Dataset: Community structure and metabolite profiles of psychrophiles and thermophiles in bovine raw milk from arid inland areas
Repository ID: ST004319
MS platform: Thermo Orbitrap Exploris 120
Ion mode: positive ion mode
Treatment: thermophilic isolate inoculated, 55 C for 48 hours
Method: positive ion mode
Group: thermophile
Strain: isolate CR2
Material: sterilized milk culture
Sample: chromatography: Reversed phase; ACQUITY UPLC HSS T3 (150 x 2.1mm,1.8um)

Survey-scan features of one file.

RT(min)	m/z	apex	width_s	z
0.78	720.141	2.8e5	3	1
0.78	411.099	2.8e5	3	-
0.78	220.558	2.7e5	2	-
0.78	470.072	2.6e5	3	1
0.78	131.974	2.4e5	4	-
0.78	204.562	1.8e5	1	-
0.78	367.082	1.7e5	3	-
0.78	775.211	1.6e5	1	-
0.78	128.951	1.4e5	3	-
0.78	597.189	1.3e5	2	-
0.78	265.112	1.0e5	5	-
0.78	130.008	9.1e4	4	-
0.78	113.035	8.3e4	3	-
0.78	156.991	7.2e4	2	-
0.78	684.256	4.7e5	3	-
0.78	435.136	4.0e5	2	2
0.78	437.062	3.7e5	2	-
0.78	221.536	3.6e5	2	-
0.78	613.162	2.3e5	2	2
0.78	266.075	2.3e5	1	-
0.78	846.309	2.2e5	3	-
0.78	120.102	1.6e5	3	-
0.78	349.132	1.5e5	3	-
0.78	686.204	1.5e5	2	-
0.78	111.968	1.2e5	3	-
0.78	221.040	9.4e4	1	-
0.79	556.222	5.7e5	1	1
0.79	532.136	5.2e5	2	2
0.79	524.152	5.0e5	2	-
0.79	432.171	4.7e5	2	-
0.79	281.052	4.2e5	3	-
0.79	703.194	3.2e5	2	2
0.79	215.972	3.1e5	2	-
0.79	174.969	2.9e5	2	-
0.79	900.205	2.9e5	2	1
0.79	438.046	2.9e5	3	-
0.79	244.093	2.9e5	2	-
0.79	120.066	2.8e5	3	-
0.79	399.116	2.4e5	2	-
0.79	112.018	2.4e5	4	-
0.79	547.145	2.4e5	3	-
0.79	869.277	2.3e5	2	-
0.79	578.160	1.9e5	1	-
0.79	337.111	1.8e5	3	-
0.79	369.086	1.8e5	2	-
0.79	177.135	1.7e5	3	-
0.79	453.108	1.7e5	1	-
0.79	847.294	1.6e5	2	-
0.79	263.074	1.6e5	2	-
0.79	462.182	1.5e5	2	-
0.79	829.282	1.4e5	2	-
0.79	882.755	1.4e5	1	-
0.79	694.189	1.4e5	2	-
0.79	284.025	1.3e5	3	-
0.79	160.080	1.3e5	2	-
0.79	197.961	1.1e5	2	-
0.79	218.541	8.2e4	1	-
0.79	122.537	5.6e5	2	-
0.79	151.039	5.1e5	2	-
0.79	622.167	5.0e5	2	2
0.79	343.124	4.5e5	3	-
0.79	154.967	3.3e5	3	-
0.79	143.050	2.9e5	2	-
0.79	276.017	2.8e5	2	-
0.79	417.161	2.8e5	3	-
0.79	274.081	2.6e5	3	-
0.79	605.178	2.6e5	2	-
0.79	158.040	2.6e5	1	-
0.79	395.116	2.6e5	3	-
0.79	516.162	2.5e5	2	-
0.79	696.224	2.4e5	1	2
0.79	918.216	2.4e5	2	-
0.79	434.188	2.3e5	3	-
0.79	606.193	2.2e5	2	-
0.79	711.696	1.7e5	2	-
0.79	729.156	1.6e5	1	-
0.79	134.045	1.5e5	3	-
0.79	279.054	1.4e5	2	-
0.79	174.045	1.4e5	3	-
0.79	113.071	1.3e5	3	-
0.79	366.139	1.2e5	3	-
0.79	337.022	1.1e5	3	-
0.79	723.194	9.6e4	2	-
0.79	317.019	9.3e4	3	-
0.79	484.072	9.2e4	2	-
0.80	326.075	5.8e5	2	-
0.80	183.050	5.6e5	3	2
0.80	291.055	5.6e5	2	2
0.80	318.089	5.3e5	2	-
0.80	160.025	5.2e5	2	-
0.80	131.542	4.8e5	2	-
0.80	525.168	4.7e5	2	2
0.80	372.081	4.5e5	2	2
0.80	219.027	4.1e5	2	-
0.80	619.206	3.9e5	2	1
0.80	704.216	3.8e5	2	-
0.80	452.111	3.6e5	2	2
0.80	631.173	3.5e5	1	-
0.80	261.977	3.2e5	3	-
0.80	650.136	3.0e5	2	-
0.80	883.257	2.9e5	1	-
0.80	614.184	2.8e5	2	2
0.80	793.225	2.4e5	2	2
0.80	407.102	2.3e5	3	1
0.80	282.996	2.3e5	2	-
0.80	649.219	2.1e5	2	-
0.80	295.011	1.8e5	2	-
0.80	355.033	1.6e5	2	-
0.80	466.153	1.6e5	3	-
0.80	369.586	1.4e5	2	-
0.80	201.023	1.4e5	2	-
0.80	185.985	1.3e5	3	-
0.80	292.054	1.1e5	1	-
0.80	209.049	1.0e5	2	-
0.80	130.507	1.0e5	2	-
0.80	229.988	8.1e4	3	-
0.80	237.063	5.6e5	1	-
0.80	279.988	5.5e5	3	-
0.80	112.051	5.1e5	3	-
0.80	405.051	5.1e5	2	1
0.80	150.020	5.1e5	2	-
0.80	567.105	4.5e5	2	1
0.80	236.043	4.5e5	3	-
0.80	488.083	4.1e5	1	-
0.80	531.190	4.0e5	1	-
0.80	702.266	3.6e5	2	1
0.80	184.977	3.5e5	2	-
0.80	148.517	3.4e5	2	-
0.80	310.101	3.2e5	2	-
0.80	129.507	3.2e5	2	-
0.80	497.133	3.2e5	1	-
0.80	139.512	3.1e5	2	-
0.80	288.059	3.0e5	2	-
0.80	243.967	3.0e5	2	-
0.80	283.086	2.9e5	1	-
0.80	258.006	2.7e5	2	-
0.80	378.092	2.5e5	1	2
0.80	167.974	2.5e5	2	-
0.80	151.020	2.4e5	1	-
0.80	216.980	2.2e5	2	-
0.80	300.060	2.2e5	1	-
0.80	327.076	2.1e5	1	-
0.80	236.939	2.1e5	2	-
0.80	271.046	2.1e5	3	-
0.80	306.004	2.1e5	2	-
0.80	498.135	2.1e5	1	-
0.80	186.969	2.0e5	2	-
0.80	259.082	2.0e5	2	-
0.80	335.095	2.0e5	3	-
0.80	162.113	1.9e5	2	-
0.80	574.104	1.7e5	2	-
0.80	185.961	1.7e5	2	-
0.80	756.162	1.6e5	1	-
0.80	183.087	1.5e5	2	-
0.80	417.054	1.3e5	1	-
0.80	326.030	1.3e5	2	-
0.80	329.971	1.1e5	1	-
0.80	572.105	1.1e5	2	-
0.80	102.055	1.1e5	4	-
0.80	251.035	1.0e5	3	-
0.80	224.988	9.6e4	3	-
0.80	308.019	7.2e4	3	-
0.81	272.134	5.8e5	2	-
0.81	253.071	4.2e5	2	-
0.81	342.140	3.6e5	2	-
0.81	161.023	3.5e5	2	-
0.81	245.049	3.3e5	2	-
0.81	387.040	3.2e5	2	-
0.81	412.051	3.2e5	2	-
0.81	775.136	3.1e5	1	-
0.81	193.054	2.9e5	2	-
0.81	173.092	2.8e5	2	-
0.81	210.028	2.7e5	2	-
0.81	190.020	2.7e5	2	-
0.81	109.028	2.6e5	2	-
0.81	322.019	2.4e5	2	-
0.81	119.084	2.4e5	2	-
0.81	410.052	2.2e5	2	-
0.81	165.076	2.0e5	2	-
0.81	390.162	1.9e5	2	-
0.81	180.982	1.9e5	3	-
0.81	229.072	1.8e5	2	-
0.81	344.156	1.8e5	2	-
0.81	147.517	1.6e5	2	-
0.81	180.087	1.5e5	1	-
0.81	106.050	1.5e5	3	-
0.81	384.150	1.5e5	3	-
0.81	330.140	1.2e5	1	-
0.81	161.961	9.9e4	2	-
0.81	129.055	9.4e4	3	-
0.81	147.065	8.1e4	2	-
0.81	435.017	4.0e5	2	-
0.81	435.058	3.4e5	1	-
0.81	223.060	2.9e5	2	-
0.81	466.211	2.8e5	3	1
0.81	451.031	2.7e5	1	-
0.81	613.083	2.5e5	1	-
0.81	612.075	2.5e5	1	-
0.81	615.082	2.0e5	1	-
0.81	137.059	1.9e5	3	-
0.81	597.111	1.8e5	1	-
0.81	176.128	1.7e5	2	-
0.81	453.030	1.6e5	1	-
0.81	198.097	1.4e5	2	-
0.81	345.004	1.2e5	1	-
0.81	181.050	9.5e4	1	-
0.81	272.966	3.8e5	2	-
0.81	445.087	3.4e5	2	-
0.81	241.071	1.9e5	2	-
0.81	383.104	1.3e5	1	-
0.81	283.034	9.3e4	2	-
0.81	467.989	6.6e4	1	-
0.82	269.959	4.3e5	3	-
0.82	265.023	3.6e5	4	-
0.82	249.046	3.4e5	4	-
0.82	222.020	1.3e5	2	-
0.82	206.046	4.1e5	2	-
0.82	138.055	3.6e5	3	-
0.82	460.146	2.6e5	2	-
0.82	548.163	1.9e5	2	-
0.82	274.963	1.7e5	3	-
0.82	299.127	1.5e5	1	-
0.82	174.039	9.8e4	3	-
0.82	251.949	9.8e4	3	-
0.83	244.079	1.5e5	3	-
0.83	369.352	1.1e5	15	-
0.83	274.104	1.0e5	2	-
0.83	300.166	4.3e5	3	1
0.83	293.085	2.1e5	5	-
0.83	271.956	1.4e5	3	-
0.84	323.074	9.9e4	2	-
0.84	263.053	5.8e4	1	-
0.84	247.079	4.5e5	2	1
0.84	178.123	3.3e5	2	1
0.84	146.093	2.1e5	2	-
0.84	330.176	1.8e5	1	-
0.84	189.124	1.2e5	3	-
0.84	174.087	8.2e4	3	-
0.85	163.123	3.9e5	1	1
0.85	130.098	1.4e5	2	-
0.85	305.085	1.1e5	3	-
0.85	347.095	1.0e5	2	-
0.85	126.066	1.0e5	1	-
0.85	102.090	8.8e4	3	-
0.85	262.129	8.1e4	1	-
0.85	191.972	7.0e4	5	-
0.85	234.067	5.9e4	2	-
0.85	149.940	4.7e5	9	-
0.85	222.113	2.6e5	6	-
0.85	189.959	1.8e5	3	-
0.85	166.943	1.4e5	3	-
0.85	176.928	1.1e5	3	-
0.85	133.930	9.7e4	9	-
0.85	148.933	7.9e4	2	-
0.85	175.955	6.2e4	8	-
0.85	319.101	6.0e4	3	-
0.86	174.957	2.0e5	8	-
0.86	385.343	1.9e5	2	1
0.86	203.178	3.1e5	3	-
0.86	192.160	2.5e5	3	-
0.86	362.759	2.0e5	3	-
0.86	529.385	1.8e5	2	1
0.86	124.087	1.8e5	3	-
0.86	565.363	1.5e5	2	1
0.86	315.204	1.3e5	2	-
0.86	193.097	1.3e5	3	-
0.86	477.309	1.1e5	3	-
0.86	466.192	7.0e4	3	-
0.86	238.144	6.2e4	4	-
0.87	130.086	4.8e5	3	-
0.87	242.175	4.1e5	3	3
0.87	102.091	4.0e5	3	-
0.87	252.109	3.7e5	3	1
0.87	245.077	2.4e5	3	-
0.87	160.133	2.0e5	2	-
0.87	122.097	2.0e5	2	-
0.87	146.118	1.9e5	2	-
0.87	395.304	1.5e5	1	-
0.87	153.041	1.2e5	2	-
0.87	352.124	1.1e5	2	-
0.87	298.115	1.1e5	3	-
0.87	264.188	1.0e5	2	-
0.87	252.160	1.0e5	3	-
0.87	199.157	9.0e4	2	-
0.87	585.375	9.0e4	2	1
0.87	334.114	8.7e4	2	-
0.87	166.073	7.9e4	2	-
0.87	316.103	7.2e4	2	-
0.87	178.950	6.8e4	8	-
0.87	279.194	6.7e4	2	-
0.87	136.076	5.8e4	2	-
0.87	137.046	4.5e5	2	-
0.87	247.167	3.4e5	2	1
0.87	182.081	3.3e5	2	-
0.87	130.050	3.1e5	2	-
0.87	293.191	2.1e5	3	2
0.87	290.233	1.4e5	2	-
0.87	128.071	1.3e5	4	-
0.87	165.055	1.1e5	2	-
0.87	142.086	1.1e5	3	-
0.87	150.058	1.1e5	3	-
0.87	166.098	1.0e5	2	-
0.87	156.138	8.5e4	2	-
0.87	240.123	8.4e4	3	-
0.87	108.081	8.3e4	2	-
0.87	207.113	8.0e4	3	-
0.87	143.997	7.6e4	20	-
0.87	271.526	7.3e4	3	-
0.87	306.081	6.5e4	2	-
0.87	110.060	6.4e4	12	-
0.87	148.097	6.3e4	3	-
0.87	164.972	6.2e4	2	-
0.87	275.110	5.7e4	3	-
0.88	113.964	5.3e5	2	-
0.88	208.134	2.2e5	3	1
0.88	394.135	1.9e5	3	1
0.88	165.114	1.1e5	3	-
0.88	593.158	9.6e4	11	1
0.88	363.261	9.4e4	2	2
0.88	172.133	8.0e4	3	-
0.88	686.171	6.6e4	3	-
0.88	128.019	6.6e4	3	-
0.88	231.084	3.3e5	3	-
0.88	133.927	2.1e5	9	-
0.88	282.120	1.5e5	3	-
0.88	684.174	8.7e4	3	-
0.88	304.140	6.0e4	3	-
0.88	315.706	6.0e4	2	-
0.89	170.081	1.3e5	3	-
0.89	682.178	1.0e5	3	-
0.89	376.124	6.7e4	2	-
0.89	125.986	2.4e5	5	-
0.89	170.961	9.5e4	10	-
0.89	217.068	7.3e4	5	-
0.90	176.953	1.7e5	7	-
0.90	151.938	1.7e5	10	-
0.90	346.223	1.6e5	6	1
0.90	236.128	8.0e4	4	-
0.90	293.855	7.5e4	4	-
0.90	217.105	7.2e4	7	-
0.90	261.058	5.8e4	2	-
0.91	173.079	3.6e5	3	1
0.91	192.139	2.5e5	3	1
0.91	111.020	3.5e5	3	-
0.91	205.972	6.1e4	5	-
0.92	100.510	2.9e5	4	-
0.92	203.975	1.4e5	5	-
0.92	151.097	9.3e4	4	-
0.92	162.948	8.2e4	6	-
0.93	167.013	8.2e4	12	-
0.93	127.050	6.7e4	9	-
0.93	180.959	1.2e5	6	-
0.94	124.039	3.1e5	7	1
0.95	201.976	1.5e5	4	-
0.95	115.964	1.0e5	4	-
0.95	199.976	2.1e5	4	-
0.95	184.003	8.7e4	5	-
0.96	155.975	9.3e4	22	-
0.96	176.959	7.4e4	4	-
0.96	158.949	6.4e4	5	-
0.97	168.983	1.4e5	10	-
0.97	301.141	1.7e5	10	-
0.97	186.993	8.6e4	11	-
0.97	158.998	7.4e4	7	-
0.97	134.039	6.2e4	8	-
0.98	115.964	1.5e5	2	-
0.98	145.990	1.1e5	9	-
0.98	123.040	6.0e4	12	-
0.99	127.979	2.7e5	9	1
0.99	140.996	1.7e5	14	-
0.99	142.991	7.0e4	10	-
0.99	111.985	6.0e4	25	-
0.99	139.988	1.7e5	22	-
1.00	112.018	2.9e5	51	-
1.00	115.964	1.7e5	1	-
1.00	186.981	1.1e5	37	-
1.00	102.034	7.4e4	11	-
1.00	184.026	6.2e4	6	-
1.01	190.988	3.6e5	17	-
1.01	170.982	2.6e5	17	-
1.01	120.024	1.5e5	11	-
1.01	141.983	7.4e4	12	-
1.01	142.967	4.2e5	18	-
1.01	100.014	1.1e5	32	-
1.01	100.011	1.0e5	50	-
1.01	162.993	9.9e4	9	-
1.01	181.033	6.8e4	7	-
1.02	101.509	9.8e4	38	-
1.02	180.034	8.4e4	7	-
1.02	159.013	2.1e5	7	-
1.03	214.004	1.6e5	15	1
1.03	186.009	8.9e4	9	-
1.03	144.982	2.7e5	13	-
1.03	173.981	1.4e5	16	-
1.03	146.962	7.5e4	28	-
1.03	131.950	7.0e4	15	-
1.04	143.040	1.4e5	10	-
1.04	166.018	6.2e4	6	-
1.04	144.998	1.6e5	7	-
1.04	168.014	5.3e5	8	1
